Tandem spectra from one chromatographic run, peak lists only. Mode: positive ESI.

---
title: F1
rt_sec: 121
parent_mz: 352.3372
peak_mz: [206.100,152.102,191.112,336.200,240.098,223.103,224.088,194.087,187.083,120.077,136.056,267.131,197.070,193.092,162.084,177.096,214.080,210.087,203.076,331.125,211.141,255.107]
h: [100,78,53,46,35,34,30,30,28,25,24,23,23,23,23,23,22,22,21,21,21,20]

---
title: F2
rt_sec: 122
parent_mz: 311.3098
peak_mz: [175.117,225.098,194.114,133.070,292.162,148.069,194.077,297.121,246.155,176.124,207.087,193.128,154.153,206.078,197.123,176.067,169.128,293.166,136.056,146.053,192.097,160.069]
h: [100,83,39,37,35,27,24,18,17,17,16,16,16,15,15,15,15,14,14,14,14,14]

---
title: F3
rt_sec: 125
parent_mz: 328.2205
peak_mz: [183.144,120.075,184.147,169.071,165.049,136.070,231.166,229.150,121.078,185.159,211.139,256.126,173.123,182.075,241.093,265.154,219.129,172.106,147.038,170.074,187.139,175.118]
h: [100,52,12,11,10,9,8,6,4,4,4,4,3,3,2,2,2,2,2,2,2,2]

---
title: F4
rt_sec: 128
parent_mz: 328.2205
peak_mz: [183.144,136.070,184.147,231.166,256.126,120.075,169.070,211.139,219.129,254.114,173.123,185.159,241.093,221.087,187.139,229.151,137.072,142.117,164.075,232.169,165.050,146.054]
h: [100,12,10,9,7,5,4,4,3,2,2,2,1,1,1,1,1,1,1,1,1,1]

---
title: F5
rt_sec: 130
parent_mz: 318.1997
peak_mz: [159.107,216.024,173.123,225.098,315.132,160.110,207.086,114.085,188.066,178.081,231.144,316.135,172.129,172.034,146.055,232.056,161.066,226.102,304.079,190.045,132.074,227.149]
h: [100,30,15,12,9,7,6,6,4,4,4,4,4,3,3,3,3,3,3,3,3,3]

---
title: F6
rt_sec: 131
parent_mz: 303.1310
peak_mz: [195.087,285.120,196.090,207.087,225.097,206.079,224.090,208.093,267.109,286.124,182.078,221.103,249.098,237.098,209.101,211.082,255.109,197.066,181.071]
h: [100,15,14,13,5,5,4,3,3,3,3,2,2,2,1,1,1,1,1]

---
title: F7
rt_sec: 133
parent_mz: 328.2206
peak_mz: [136.070,183.144,265.164,254.114,326.194,256.126,221.087,120.075,266.168,193.092,237.132,169.071,146.054,137.072,184.147,250.140,185.159,119.044,229.150,231.166,160.070,255.116]
h: [100,84,33,23,23,21,17,13,11,10,10,10,9,9,9,7,7,7,6,6,5,5]

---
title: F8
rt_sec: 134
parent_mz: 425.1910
peak_mz: [264.120,389.169,341.147,305.147,263.136,232.113,225.119,292.115,390.172,243.130,246.109,166.081,197.124,244.093,219.109,214.103,213.119,198.086,342.150,208.092,310.126,228.098]
h: [100,81,76,48,47,41,38,27,24,23,23,23,23,23,21,20,19,18,17,16,15,14]

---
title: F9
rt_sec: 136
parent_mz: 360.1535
peak_mz: [158.091,185.051,168.076,185.102,196.071,170.091,159.093,164.065,144.074,157.056,170.055,143.067,130.044,197.124,357.143,194.112,215.134,358.102,231.145,345.143,295.163,184.071]
h: [100,27,22,15,13,12,10,9,8,8,8,7,7,6,6,6,5,5,5,5,5,4]

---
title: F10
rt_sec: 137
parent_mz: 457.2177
peak_mz: [217.093,144.075,373.174,218.096,280.115,145.078,421.196,374.178,403.185,210.108,136.070,297.141,202.103,229.150,214.082,171.086,406.233,262.104,246.130,173.102,261.157,422.198]
h: [100,69,25,16,10,9,6,6,6,5,5,4,4,4,4,4,3,3,3,3,3,3]

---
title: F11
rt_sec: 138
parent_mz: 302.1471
peak_mz: [195.087,158.091,178.081,285.120,207.087,196.090,211.082,168.075,239.078,143.067,170.091,225.097,206.079,283.105,159.093,167.055,144.075,224.090,208.093,196.071,185.102,204.097]
h: [100,39,17,15,13,12,12,11,7,6,6,5,5,5,5,4,4,4,4,4,3,3]

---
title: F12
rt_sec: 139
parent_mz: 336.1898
peak_mz: [146.091,192.097,216.085,120.076,271.140,230.041,188.066,272.171,197.123,180.096,173.102,289.152,163.117,172.070,185.955,198.108,162.050,178.128,243.146,161.103,202.081,294.132]
h: [100,47,30,23,22,21,18,14,14,13,13,13,12,12,12,11,11,10,10,10,10,10]

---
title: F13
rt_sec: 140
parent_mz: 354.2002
peak_mz: [272.173,146.091,173.102,229.117,318.179,191.113,206.099,163.117,174.086,202.082,273.175,148.106,301.152,341.112,166.092,227.149,161.102,319.182,147.093,255.145,174.105,180.097]
h: [100,71,60,42,41,31,27,25,25,24,19,16,14,13,12,11,11,11,11,10,9,8]

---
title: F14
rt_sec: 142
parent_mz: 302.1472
peak_mz: [195.087,211.082,158.091,285.120,239.077,196.090,283.105,207.087,167.055,178.081,241.093,188.066,168.075,225.098,206.079,169.071,247.083,182.079,212.085,156.133,224.090,217.045]
h: [100,29,20,16,15,14,14,13,10,8,8,8,7,6,5,5,5,5,5,4,4,4]

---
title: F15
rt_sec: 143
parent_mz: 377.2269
peak_mz: [200.123,315.144,164.101,172.128,323.194,166.117,316.150,144.075,266.099,182.112,218.134,210.108,201.126,311.148,202.081,269.146,375.154,212.066,235.104,255.167,270.147,120.075]
h: [100,52,40,40,38,19,18,16,14,14,12,11,10,10,10,10,8,8,8,8,8,7]

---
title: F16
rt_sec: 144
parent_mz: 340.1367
peak_mz: [146.090,192.097,297.142,178.128,189.097,251.135,166.044,161.102,198.108,294.131,151.117,163.117,147.094,249.156,138.049,199.175,180.096,295.082,295.162,324.084,295.200,120.075]
h: [100,29,28,24,22,18,18,17,14,14,13,12,9,9,8,8,7,7,7,6,6,6]

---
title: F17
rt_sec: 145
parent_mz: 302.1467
peak_mz: [195.087,211.082,283.104,239.077,167.055,217.045,241.093,285.120,188.065,207.087,196.090,247.083,158.090,235.082,212.085,169.071,222.074,161.054,225.097,182.078,265.094,224.089]
h: [100,62,27,27,24,21,19,17,17,16,15,13,11,10,10,8,7,7,7,6,6,6]

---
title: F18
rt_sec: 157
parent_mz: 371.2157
peak_mz: [369.200,349.174,164.100,239.978,197.123,230.134,158.091,259.140,325.182,178.080,350.176,212.123,355.165,290.116,172.069,329.185,313.151,180.095,265.150,236.086,144.075,211.082]
h: [100,76,58,57,54,48,47,47,42,41,40,39,38,37,32,32,31,31,30,30,29,29]

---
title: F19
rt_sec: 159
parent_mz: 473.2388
peak_mz: [231.108,214.081,158.091,188.065,232.112,215.085,159.094,168.075,189.069,130.059,185.102,229.150,187.118,233.114,144.075]
h: [100,45,37,17,13,6,4,3,2,1,1,1,1,1,1]

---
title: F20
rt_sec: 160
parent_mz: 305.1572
peak_mz: [162.086,242.125,208.092,159.086,305.158,262.152,211.082,144.075,112.070,259.149,132.075,212.085,288.130,195.086,158.087,199.118,239.078,246.108,239.114,167.055,170.054,120.075]
h: [100,83,83,66,64,59,55,53,46,43,38,36,33,32,29,28,25,24,23,22,21,20]

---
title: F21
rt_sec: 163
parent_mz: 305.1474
peak_mz: [162.086,208.092,112.070,211.082,144.075,259.141,170.091,159.086,212.085,239.077,163.088,167.055,284.108,178.081,158.090,134.090,195.087,262.151,242.125,209.095,213.134,180.096]
h: [100,85,56,38,35,28,22,21,21,19,16,16,15,15,15,14,14,14,13,12,12,12]

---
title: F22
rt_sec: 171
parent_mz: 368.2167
peak_mz: [175.118,148.106,237.119,211.140,134.091,208.092,162.086,191.113,161.102,221.088,304.200,176.121,225.166,163.117,146.090,239.135,349.174,176.102,195.145,259.178,219.109,238.122]
h: [100,72,61,28,25,21,18,15,14,14,14,12,12,11,10,10,10,9,9,8,8,8]

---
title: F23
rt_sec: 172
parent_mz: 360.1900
peak_mz: [217.129,120.075,263.135,218.132,342.095,116.065,299.136,314.100,194.113,313.092,158.090,357.142,255.110,245.124,297.083,213.118,197.064,343.099,209.051,209.103,214.138,285.121]
h: [100,24,18,15,15,13,6,6,6,5,4,4,4,4,4,4,3,3,3,3,3,3]

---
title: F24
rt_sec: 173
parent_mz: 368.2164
peak_mz: [175.118,148.106,237.119,211.140,162.086,134.090,221.087,191.113,225.165,208.092,163.117,176.121,304.199,239.135,365.168,176.102,146.091,219.108,158.090,259.179,149.109,238.122]
h: [100,66,49,29,25,22,21,17,15,15,15,15,14,10,10,9,9,9,9,9,9,8]

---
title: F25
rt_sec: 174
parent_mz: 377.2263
peak_mz: [200.123,164.101,323.194,166.117,182.112,172.106,218.133,210.108,255.167,277.188,201.127,324.196,165.105,228.119,184.092,182.091,214.056,209.103,375.191,167.119,186.107,213.060]
h: [100,54,47,29,22,14,13,12,12,11,10,9,7,7,7,6,6,6,5,4,4,4]

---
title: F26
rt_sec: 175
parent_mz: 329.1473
peak_mz: [136.070,169.128,119.044,183.144,137.073,120.075,146.054,166.081,231.166,239.114,170.131,118.059,329.147,194.113,197.123,327.133,120.048,164.065,206.077,121.078]
h: [100,17,12,10,9,9,4,4,3,2,2,1,1,1,1,1,1,1,1,1]

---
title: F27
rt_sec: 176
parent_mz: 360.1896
peak_mz: [217.129,214.103,263.136,120.075,218.132,116.064,330.190,180.107,183.108,226.115,198.108,201.118,211.083,218.088,213.118,357.142,285.167,264.139,215.125,342.095,216.118,197.124]
h: [100,42,30,27,15,14,11,8,8,8,7,7,6,6,6,6,5,5,5,5,5,4]

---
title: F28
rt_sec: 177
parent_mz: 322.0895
peak_mz: [216.024,162.085,232.056,256.057,211.082,304.079,217.028,208.091,244.057,245.064,190.045,286.068,234.036,165.049,216.061,217.069,172.034,204.133,200.066,159.108,258.071,279.091]
h: [100,17,13,13,13,12,12,10,10,9,9,8,7,7,7,7,7,6,6,6,6,5]

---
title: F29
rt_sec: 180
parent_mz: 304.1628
peak_mz: [188.065,211.082,283.104,146.054,239.077,167.055,247.083,235.082,189.069,212.085,265.093,159.086,222.074,284.108,185.066,178.081,144.075,219.087,240.081,195.051,170.054,158.091]
h: [100,75,34,33,32,26,16,15,13,9,9,9,9,7,7,7,6,6,6,5,5,5]

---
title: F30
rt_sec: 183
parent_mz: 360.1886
peak_mz: [214.103,217.129,263.136,215.106,216.117,120.075,218.131,180.107,218.088,213.118,116.065,201.119,183.106,264.138,198.108,226.113,156.075,126.048,213.096,184.037,347.157,164.066]
h: [100,26,18,12,7,6,5,3,3,3,3,3,3,2,2,2,2,2,1,1,1,1]

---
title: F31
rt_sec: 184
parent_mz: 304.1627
peak_mz: [211.082,239.077,283.104,167.055,188.066,247.083,235.082,212.085,178.081,222.074,265.094,185.066,284.108,142.081,236.089,169.070,195.051,240.081,146.054,193.071,219.087,195.087]
h: [100,50,43,35,24,22,20,15,14,13,11,11,10,8,8,8,7,7,7,6,6,5]

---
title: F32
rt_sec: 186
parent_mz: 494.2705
peak_mz: [251.135,281.147,299.157,279.131,317.168,410.227,204.082,263.135,173.123,309.143,252.138,261.120,282.149,300.160,440.239,327.152,253.150,280.134,245.182,201.119,197.124,231.108]
h: [100,77,71,51,36,26,20,18,17,16,13,13,12,11,10,9,8,7,7,7,7,7]

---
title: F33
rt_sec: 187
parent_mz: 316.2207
peak_mz: [158.112,159.108,171.143,208.092,236.088,173.122,260.088,217.151,160.070,154.081,162.086,146.054,164.101,237.091,250.104,222.072,232.091,255.110,180.097,206.075,202.081,210.108]
h: [100,61,58,58,43,24,20,16,15,15,14,14,14,13,13,13,12,12,11,11,10,10]

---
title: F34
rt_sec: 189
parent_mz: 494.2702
peak_mz: [251.135,231.108,281.146,299.157,279.131,214.081,158.090,317.168,410.228,204.082,263.135,309.141,173.122,232.112,188.066,252.138,261.120,282.149,440.237,327.152,300.160,253.150]
h: [100,99,73,66,47,41,36,36,26,21,17,16,16,15,14,13,12,11,10,9,9,9]

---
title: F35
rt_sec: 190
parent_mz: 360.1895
peak_mz: [156.075,217.129,263.136,229.093,183.086,168.075,214.102,120.075,264.139,216.118,285.120,157.078,218.132,213.119,116.064,188.066,295.104,317.055,249.099,170.091,184.090,217.045]
h: [100,83,73,39,25,23,19,18,18,17,16,15,12,9,8,8,8,6,6,5,5,5]

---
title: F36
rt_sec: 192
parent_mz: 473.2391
peak_mz: [231.108,214.082,158.091,188.065,232.112,215.085,159.094,168.075,189.069,185.102,229.150,130.059,233.115,187.118,144.075,154.059]
h: [100,48,40,18,13,6,5,3,2,1,1,1,1,1,1,1]

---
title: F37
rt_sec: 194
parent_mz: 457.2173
peak_mz: [197.123,243.130,231.108,128.101,214.082,373.174,158.091,337.173,230.134,182.076,211.140,224.087,219.108,132.096,188.065,295.162,291.167,374.177,225.119,212.123,165.049,338.176]
h: [100,99,87,77,49,43,42,39,36,33,27,25,22,21,20,19,17,11,10,10,9,8]

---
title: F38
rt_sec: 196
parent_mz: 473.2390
peak_mz: [231.108,214.081,158.091,188.065,232.112,215.085,159.094,168.075,189.069,229.150,130.059,185.102,187.118,233.114,144.074]
h: [100,49,40,18,14,7,5,3,2,2,2,1,1,1,1]

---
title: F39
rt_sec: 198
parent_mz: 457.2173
peak_mz: [128.101,211.139,197.123,337.174,373.174,243.130,182.076,230.135,224.087,295.163,291.167,212.143,374.178,164.101,231.109,219.109,212.124,165.050,132.096,260.088,338.176,214.082]
h: [100,80,59,55,50,48,46,46,41,26,23,18,14,13,13,12,12,11,11,11,10,10]

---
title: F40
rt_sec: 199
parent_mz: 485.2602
peak_mz: [243.130,197.123,132.096,244.133,198.126,225.119,245.126,202.081,231.109,144.075,245.182,141.060,133.099]
h: [100,88,18,12,10,10,5,3,2,2,2,1,1]

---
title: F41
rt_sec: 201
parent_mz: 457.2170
peak_mz: [128.101,373.174,277.151,337.174,230.134,243.130,182.076,197.123,194.076,211.140,231.108,224.087,214.082,202.082,349.083,295.162,229.150,166.081,214.139,375.188,158.090,216.097]
h: [100,68,63,58,58,53,48,44,41,40,39,36,32,30,27,27,27,25,25,23,21,20]

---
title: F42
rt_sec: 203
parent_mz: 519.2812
peak_mz: [277.152,243.130,197.124,249.156,278.155,136.069,132.096,225.119,244.133,198.127,257.146,239.135,486.224,171.107,232.126,215.134,229.150,231.109,245.126,250.159,438.203,310.127]
h: [100,62,45,17,16,11,11,7,7,5,5,4,4,4,3,3,3,2,2,2,2,2]

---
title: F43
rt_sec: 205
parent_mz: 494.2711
peak_mz: [251.135,281.146,299.157,279.131,317.168,410.227,204.081,252.138,173.123,263.136,309.142,261.120,282.149,277.152,300.160,440.239,280.134,201.118,327.152,249.156,253.149,323.194]
h: [100,66,49,43,23,22,15,15,14,13,12,10,9,8,8,7,7,7,6,6,6,5]

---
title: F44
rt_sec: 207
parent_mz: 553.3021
peak_mz: [277.152,278.155,249.156,136.070,171.107,263.172,232.129,295.162,250.159,279.157,291.167,311.194,293.183,472.244,230.134,204.134,263.135,245.109,328.220]
h: [100,16,16,9,5,4,3,2,2,2,2,2,1,1,1,1,1,1,1]

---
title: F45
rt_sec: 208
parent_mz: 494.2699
peak_mz: [251.135,281.146,299.157,279.131,410.227,317.168,204.082,252.139,263.135,309.141,173.123,282.150,440.237,261.120,300.160,411.230,327.153,197.124,280.133,323.194,228.098,239.135]
h: [100,58,46,40,22,21,15,15,12,12,12,10,9,8,7,6,6,6,6,5,5,5]

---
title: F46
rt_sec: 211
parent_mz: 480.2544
peak_mz: [201.118,159.107,255.130,237.119,207.108,285.141,229.113,187.103,211.139,267.131,283.163,231.165,235.140,183.107,477.166,235.103,229.150,245.125,265.115,265.152,263.136,211.103]
h: [100,58,30,28,25,25,25,23,20,19,15,15,14,14,12,12,12,10,10,10,10,10]

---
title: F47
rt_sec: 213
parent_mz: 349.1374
peak_mz: [254.077,208.071,331.126,214.057,212.102,236.066,267.076,170.054,230.113,180.075,244.080,285.120,226.082,210.086,255.081,187.139,198.062,209.075,184.107,243.073,188.065,194.091]
h: [100,91,37,36,32,29,26,26,24,23,20,19,19,18,18,17,17,16,15,15,15,14]

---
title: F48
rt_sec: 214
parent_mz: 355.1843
peak_mz: [214.103,212.123,211.139,217.129,200.123,267.076,194.112,158.091,211.012,120.075,309.178,353.168,263.134,285.087,136.069,212.087,182.112,208.997,206.098,319.164,262.091,253.150]
h: [100,65,55,52,48,39,22,16,16,16,16,15,14,14,11,11,10,9,8,8,7,7]

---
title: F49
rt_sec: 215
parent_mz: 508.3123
peak_mz: [409.244,213.119,230.134,295.162,410.245,229.151,211.140,493.210,178.081,277.188,212.123,136.070,312.189,325.210,183.144,248.146,305.182,197.123,245.182,307.199,422.264,169.128]
h: [100,39,35,30,26,25,23,21,20,20,20,18,18,18,15,12,12,11,11,10,10,10]

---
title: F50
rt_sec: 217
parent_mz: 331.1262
peak_mz: [318.179,173.123,160.094,169.128,219.108,191.113,272.173,136.069,177.097,183.144,210.087,161.102,192.097,204.072,128.101,174.126,120.076,220.111,238.082,299.137,225.154,190.118]
h: [100,67,62,34,28,15,14,11,8,8,8,8,7,7,7,7,6,6,5,5,5,4]

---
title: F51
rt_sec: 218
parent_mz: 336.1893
peak_mz: [318.179,160.094,319.182,272.173,177.097,161.099,173.123,153.133,205.093,320.185,273.176,193.128,187.082,159.086,204.107,175.117,192.097,120.075,174.126,181.128,204.072,136.056]
h: [100,66,22,15,11,10,5,5,4,3,3,3,2,2,2,2,2,2,2,1,1,1]

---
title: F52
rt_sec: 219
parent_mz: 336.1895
peak_mz: [318.179,160.094,319.182,272.173,177.097,161.099,153.133,173.123,205.092,320.185,273.175,187.082,204.108,193.129,192.097,181.129,175.118,159.086,174.126,136.056,336.191,178.100]
h: [100,62,21,13,11,9,4,4,4,2,2,2,2,2,2,2,2,2,1,1,1,1]

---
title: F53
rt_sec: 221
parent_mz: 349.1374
peak_mz: [290.147,208.071,254.077,267.076,260.135,244.140,211.012,236.067,331.126,250.140,212.103,285.087,174.107,285.120,180.075,230.113,286.152,336.202,208.995,209.074,291.150,226.082]
h: [100,94,94,71,56,46,31,29,28,27,25,24,23,22,21,21,19,18,17,17,17,17]

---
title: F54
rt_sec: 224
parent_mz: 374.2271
peak_mz: [215.134,197.123,230.134,170.112,243.084,172.107,216.138,211.139,129.059,212.123,258.130,239.135,182.091,327.189,194.112,183.144,132.096,136.069,309.178,214.102,198.127,371.190]
h: [100,60,24,23,18,12,12,12,10,10,10,10,8,7,7,6,6,5,5,5,4,4]

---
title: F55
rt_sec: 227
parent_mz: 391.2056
peak_mz: [232.114,355.184,229.150,309.178,271.162,230.134,214.103,196.092,212.123,112.070,356.187,357.199,341.111,216.118,164.101,224.087,198.108,233.118,310.182,272.165,196.128,225.155]
h: [100,95,65,61,58,49,40,40,22,19,18,17,17,16,16,14,12,12,11,11,10,10]

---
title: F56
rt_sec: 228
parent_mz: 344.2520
peak_mz: [199.176,231.166,180.097,200.178,187.139,250.140,227.171,204.133,185.159,229.150,232.169,194.077,283.105,240.096,142.117,148.070,118.080,149.066,211.140,230.098,186.163,233.145]
h: [100,44,14,12,10,8,7,6,5,4,4,3,3,3,3,3,2,2,2,2,2,2]

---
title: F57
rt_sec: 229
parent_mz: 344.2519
peak_mz: [199.175,231.166,200.179,250.140,185.160,227.171,204.133,187.139,229.150,232.169,180.096,118.081,240.097,171.180,165.050,251.143,142.117]
h: [100,38,13,10,6,6,5,5,5,5,3,2,2,1,1,1,1]

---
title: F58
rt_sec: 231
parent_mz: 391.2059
peak_mz: [309.178,199.175,232.114,355.184,230.134,229.150,271.162,231.166,214.103,212.123,196.092,216.118,357.200,216.072,164.101,198.107,310.181,356.188,112.069,196.128,263.172,339.189]
h: [100,100,80,75,71,53,51,42,37,36,35,30,27,25,21,21,20,19,17,15,15,15]

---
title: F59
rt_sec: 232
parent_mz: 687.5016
peak_mz: [227.171,199.176,344.252,231.166,228.174,342.237,200.179,229.151,345.256,343.240,232.169,211.139,229.177]
h: [100,66,18,15,13,9,7,7,4,2,2,1,1]

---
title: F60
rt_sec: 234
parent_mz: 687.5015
peak_mz: [227.171,342.237,199.176,229.150,344.252,231.166,343.239,228.174,211.139,200.179,230.154,183.144,285.120,232.170,345.255,271.163,302.148,391.206,245.124,355.184,229.176,326.241]
h: [100,71,59,53,20,17,15,13,11,8,6,3,3,3,2,2,2,2,1,1,1,1]

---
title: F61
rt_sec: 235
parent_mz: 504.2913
peak_mz: [468.270,420.248,232.114,450.259,277.188,469.273,309.178,230.134,214.103,421.251,432.249,323.194,263.172,301.152,245.161,325.210,211.139,183.144,422.262,305.183,291.167,212.124]
h: [100,81,43,34,28,27,25,22,20,19,16,16,14,13,13,12,12,12,11,11,11,11]

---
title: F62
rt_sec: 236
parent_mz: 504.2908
peak_mz: [468.270,420.248,232.114,450.259,277.188,469.273,309.178,214.103,421.252,230.134,323.194,432.248,263.172,291.167,301.152,183.144,211.139,245.161,305.183,325.209,422.262,451.263]
h: [100,87,46,36,26,25,23,21,21,20,17,14,14,12,12,12,12,12,11,11,10,10]

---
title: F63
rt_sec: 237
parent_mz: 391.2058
peak_mz: [309.178,216.118,230.134,337.174,198.108,212.124,232.114,357.200,355.185,339.189,164.101,229.150,150.086,196.092,263.172,310.182,271.162,210.108,196.128,180.097,258.130,214.102]
h: [100,51,45,33,24,24,23,22,22,21,20,19,18,18,18,16,15,14,13,13,12,12]

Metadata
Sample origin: Aspergillus fumigatus
Mass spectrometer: impact II
Strain: CBS144.89
Medium: YPD
Study: Aspergillus fumigatus CBS144.89 in different media
